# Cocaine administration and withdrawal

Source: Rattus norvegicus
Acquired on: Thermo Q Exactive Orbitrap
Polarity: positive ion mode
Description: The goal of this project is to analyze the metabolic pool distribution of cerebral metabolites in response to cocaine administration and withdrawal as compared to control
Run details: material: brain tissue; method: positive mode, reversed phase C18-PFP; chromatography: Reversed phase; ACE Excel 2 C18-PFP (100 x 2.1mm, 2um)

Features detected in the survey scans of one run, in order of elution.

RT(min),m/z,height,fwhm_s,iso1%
2.61,401.8,1.0e6,3,21
2.61,534.1,2.6e5,2,17
2.61,400.0,1.8e5,3,-
2.61,401.0,1.5e5,4,-
2.62,356.5,5.0e5,2,-
2.62,569.2,1.2e6,2,-
2.62,235.3,5.0e5,2,17
2.62,427.1,2.5e5,2,-
2.62,720.2,1.3e5,2,-
2.63,344.2,4.1e5,2,18
2.63,190.1,2.5e5,7,-
2.63,852.7,2.1e5,2,-
2.64,195.9,1.8e5,6,-
2.65,627.9,2.1e5,2,-
2.65,784.7,1.4e5,2,20
2.67,564.0,2.9e5,2,-
2.67,302.3,1.7e5,2,18
2.68,449.8,2.0e5,2,39
2.68,751.5,1.6e5,2,-
2.69,200.1,4.1e7,2,10
2.69,362.0,2.7e6,3,21
2.69,398.7,1.0e6,2,36
2.69,364.0,9.6e5,3,19
2.69,400.7,6.9e5,2,22
2.69,398.0,2.1e5,2,-
2.69,656.9,1.4e5,3,-
2.69,656.0,1.4e5,6,-
2.69,874.7,1.3e5,2,-
2.71,932.0,1.3e5,2,17
2.72,874.9,6.1e5,3,45
2.72,699.1,4.2e5,3,-
2.72,559.5,2.9e5,2,-
2.73,656.6,3.2e6,2,-
2.73,525.5,1.4e6,2,-
2.73,669.8,2.6e5,2,28
2.74,502.9,2.7e5,2,18
2.76,245.1,2.3e5,2,25
2.76,550.2,5.1e5,2,-
2.76,539.1,4.7e5,2,26
2.76,166.1,2.7e5,8,-
2.76,824.7,1.8e5,2,38
2.78,739.3,1.9e5,2,-
2.78,986.3,1.8e5,3,-
2.78,985.8,1.6e5,3,94
2.78,740.0,1.1e6,3,-
2.78,592.3,1.1e6,2,-
2.78,95.9,2.1e5,8,-
2.78,493.6,1.8e5,2,-
2.79,970.0,3.8e5,5,-
2.80,388.2,3.7e5,2,23
2.80,808.7,3.4e5,3,-
2.80,672.8,1.4e5,2,-
2.81,970.4,6.8e5,4,6
2.81,509.9,3.4e5,3,10
2.82,679.4,2.0e5,3,-
2.82,673.1,1.5e5,2,-
2.84,377.2,4.0e6,2,20
2.84,752.6,2.8e5,2,26
2.84,573.9,2.3e5,3,-
2.84,594.9,1.4e5,4,39
2.84,635.0,3.2e5,5,16
2.84,860.8,2.3e5,3,-
2.84,846.2,1.8e5,3,44
2.84,594.3,1.7e5,3,-
2.84,508.3,1.3e5,3,-
2.86,789.3,3.9e5,4,62
2.86,506.4,3.3e5,3,20
2.86,793.2,2.8e5,3,-
2.86,674.8,2.1e5,3,-
2.87,592.5,1.6e6,2,-
2.87,665.9,2.0e5,2,62
2.87,474.2,1.9e5,3,-
2.87,792.8,1.7e5,4,-
2.87,793.6,1.5e5,3,-
2.88,665.5,1.4e5,3,-
2.88,624.3,1.7e5,4,-
2.89,972.9,5.5e5,5,15
2.89,810.9,2.8e5,4,-
2.90,244.1,8.5e6,2,13
2.90,246.0,8.2e6,2,10
2.90,540.9,2.9e5,3,-
2.90,488.7,2.2e5,2,-
2.90,818.5,2.9e6,3,-
2.90,655.0,1.7e6,3,-
2.90,546.0,5.7e5,3,-
2.90,675.8,5.3e5,4,-
2.90,900.9,4.0e5,3,-
2.90,855.5,2.8e5,2,-
2.90,540.7,2.7e5,2,40
2.90,900.2,2.2e5,3,-
2.90,817.7,1.7e5,6,-
2.90,821.5,1.4e5,2,-
2.90,822.7,1.4e5,3,-
2.91,973.6,3.0e5,2,-
2.91,866.2,2.2e5,2,23
2.91,676.5,1.7e5,3,-
2.91,440.8,1.3e5,1,-
2.92,196.0,3.3e5,3,-
2.92,197.1,2.5e5,2,-
2.92,648.2,2.5e5,3,-
